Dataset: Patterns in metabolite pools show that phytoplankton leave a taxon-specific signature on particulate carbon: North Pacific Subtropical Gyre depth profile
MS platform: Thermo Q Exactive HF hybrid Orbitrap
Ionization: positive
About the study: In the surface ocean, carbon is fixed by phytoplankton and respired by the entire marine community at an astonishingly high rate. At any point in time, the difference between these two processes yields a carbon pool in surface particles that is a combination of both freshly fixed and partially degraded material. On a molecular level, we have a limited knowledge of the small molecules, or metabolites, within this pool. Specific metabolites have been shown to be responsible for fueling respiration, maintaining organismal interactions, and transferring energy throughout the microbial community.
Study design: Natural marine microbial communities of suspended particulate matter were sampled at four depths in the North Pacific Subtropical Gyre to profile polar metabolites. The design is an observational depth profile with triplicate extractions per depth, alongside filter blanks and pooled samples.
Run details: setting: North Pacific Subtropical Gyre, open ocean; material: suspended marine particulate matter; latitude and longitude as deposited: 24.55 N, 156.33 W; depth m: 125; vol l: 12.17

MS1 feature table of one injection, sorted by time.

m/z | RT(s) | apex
318.264 | 416 | 1.0e5
261.110 | 416 | 6.6e4
163.076 | 417 | 8.4e4
245.136 | 417 | 4.6e4
227.128 | 417 | 4.5e4
156.991 | 417 | 4.5e5
792.597 | 418 | 7.8e4
415.775 | 418 | 5.1e4
109.524 | 419 | 4.8e4
136.062 | 420 | 6.8e5
141.047 | 420 | 4.5e5
127.039 | 420 | 3.6e5
126.055 | 420 | 7.5e4
143.034 | 420 | 7.3e4
111.044 | 420 | 5.8e4
363.180 | 420 | 5.5e4
225.044 | 421 | 5.1e4
241.104 | 421 | 2.5e5
286.162 | 421 | 5.2e4
192.138 | 421 | 1.2e5
148.106 | 421 | 5.9e4
338.091 | 422 | 1.4e5
131.035 | 422 | 6.9e4
213.149 | 422 | 7.3e4
373.128 | 422 | 7.1e4
258.207 | 422 | 4.5e4
95.050 | 422 | 2.4e5
195.138 | 422 | 5.5e4
95.050 | 424 | 2.2e5
261.110 | 424 | 1.1e5
239.128 | 424 | 8.0e4
245.136 | 424 | 6.8e4
456.275 | 425 | 2.2e5
94.546 | 425 | 1.4e5
200.201 | 425 | 6.0e4
297.206 | 425 | 5.4e4
109.524 | 425 | 5.2e4
243.207 | 425 | 5.0e4
188.564 | 425 | 1.3e5
156.991 | 425 | 4.5e5
303.884 | 425 | 1.8e5
170.469 | 425 | 1.5e5
181.015 | 425 | 1.5e5
190.983 | 425 | 1.3e5
275.889 | 425 | 8.0e4
226.012 | 425 | 5.5e4
508.829 | 425 | 5.3e4
133.530 | 425 | 4.5e4
132.531 | 426 | 3.0e5
132.035 | 426 | 7.5e4
94.546 | 426 | 1.1e5
419.207 | 426 | 7.4e4
230.175 | 426 | 7.2e4
95.050 | 427 | 2.2e5
148.106 | 427 | 5.4e4
145.035 | 428 | 2.7e5
95.050 | 428 | 2.2e5
223.138 | 428 | 7.6e4
111.522 | 428 | 7.0e4
131.035 | 428 | 6.9e4
156.991 | 429 | 4.1e5
198.017 | 429 | 9.8e4
215.090 | 429 | 7.9e4
109.524 | 429 | 4.7e4
316.227 | 429 | 4.3e4
94.546 | 429 | 8.8e4
318.264 | 430 | 4.6e4
156.991 | 431 | 1.9e5
453.344 | 431 | 1.1e5
131.035 | 431 | 6.0e4
412.291 | 432 | 7.4e4
230.175 | 433 | 3.0e5
212.165 | 433 | 2.0e5
275.233 | 433 | 7.5e4
189.589 | 433 | 6.2e4
131.035 | 434 | 7.2e4
201.185 | 434 | 4.7e4
158.154 | 435 | 5.9e5
216.097 | 435 | 5.1e4
419.207 | 435 | 8.5e4
290.620 | 435 | 6.0e4
401.196 | 435 | 4.8e4
156.991 | 436 | 1.8e5
436.233 | 436 | 5.5e4
287.141 | 436 | 5.5e4
169.159 | 436 | 7.1e4
136.062 | 437 | 7.1e5
141.047 | 437 | 3.9e5
127.039 | 437 | 2.4e5
96.045 | 437 | 8.0e4
110.060 | 437 | 6.7e4
187.169 | 437 | 6.0e4
143.034 | 437 | 4.6e4
131.035 | 437 | 6.1e4
421.222 | 439 | 1.3e5
131.035 | 439 | 6.1e4
403.212 | 439 | 5.4e4
342.264 | 439 | 1.7e5
315.264 | 440 | 9.3e4
128.071 | 440 | 6.0e4
141.047 | 440 | 4.5e5
95.050 | 440 | 3.5e5
127.039 | 440 | 3.1e5
130.086 | 440 | 1.7e5
110.060 | 440 | 1.5e5
104.071 | 440 | 1.4e5
96.045 | 440 | 1.2e5
124.040 | 440 | 1.2e5
126.055 | 440 | 1.1e5
143.034 | 440 | 9.1e4
111.056 | 440 | 6.4e4
114.055 | 440 | 6.2e4
112.076 | 440 | 6.0e4
144.102 | 440 | 6.0e4
105.043 | 440 | 5.8e4
144.066 | 440 | 4.6e4
356.280 | 441 | 4.9e4
223.064 | 442 | 5.7e4
169.159 | 442 | 5.3e4
216.196 | 443 | 1.4e5
539.286 | 443 | 7.1e4
187.169 | 443 | 5.5e4
156.991 | 444 | 1.7e5
188.564 | 444 | 1.4e5
237.185 | 444 | 5.8e4
500.380 | 445 | 6.4e4
299.222 | 447 | 5.5e4
136.062 | 447 | 5.8e5
141.047 | 447 | 3.0e5
131.035 | 447 | 6.3e4
127.039 | 448 | 1.4e5
201.131 | 448 | 9.0e4
143.034 | 448 | 4.8e4
156.991 | 448 | 1.7e5
316.227 | 448 | 7.5e4
223.097 | 449 | 6.1e4
220.079 | 450 | 5.8e5
199.566 | 450 | 2.7e5
207.552 | 450 | 1.9e5
414.097 | 450 | 5.9e4
403.103 | 450 | 4.2e4
201.185 | 450 | 3.5e5
228.065 | 450 | 8.8e4
220.581 | 450 | 7.3e4
183.175 | 450 | 6.3e4
300.106 | 450 | 4.3e4
260.113 | 451 | 1.1e5
165.164 | 451 | 6.4e4
111.021 | 451 | 5.1e5
156.991 | 451 | 1.8e5
286.157 | 451 | 1.2e5
131.035 | 451 | 1.0e5
157.029 | 451 | 9.8e4
141.047 | 452 | 3.4e5
237.185 | 452 | 5.8e4
105.044 | 452 | 5.7e4
158.154 | 453 | 4.6e5
95.050 | 453 | 3.3e5
140.021 | 455 | 2.3e5
156.991 | 455 | 1.7e5
568.297 | 455 | 5.2e5
573.253 | 455 | 2.1e5
551.271 | 455 | 9.1e4
102.533 | 456 | 1.5e5
172.170 | 456 | 5.6e4
104.031 | 456 | 2.3e5
131.035 | 456 | 7.2e4
94.546 | 456 | 1.3e5
188.564 | 456 | 1.2e5
141.047 | 457 | 5.3e5
127.039 | 457 | 1.9e5
126.055 | 457 | 7.4e4
110.060 | 457 | 7.2e4
143.034 | 457 | 6.2e4
127.050 | 457 | 5.7e4
214.180 | 457 | 4.6e4
183.140 | 457 | 4.4e4
131.035 | 459 | 7.5e4
198.185 | 459 | 3.4e5
143.011 | 461 | 1.2e5
399.217 | 461 | 9.3e4
197.154 | 461 | 4.7e4
417.228 | 461 | 5.7e5
353.211 | 461 | 1.3e5
371.222 | 461 | 1.2e5
269.117 | 461 | 7.1e4
289.631 | 461 | 6.9e4
131.035 | 461 | 7.7e4
141.047 | 462 | 2.2e5
195.123 | 462 | 1.8e5
227.201 | 462 | 5.4e4
188.564 | 463 | 4.0e5
195.123 | 463 | 1.8e5
216.096 | 463 | 5.0e4
316.227 | 464 | 1.0e5
319.054 | 464 | 3.3e5
180.073 | 464 | 2.3e5
167.549 | 464 | 2.0e5
282.076 | 464 | 1.5e5
382.244 | 464 | 9.2e4
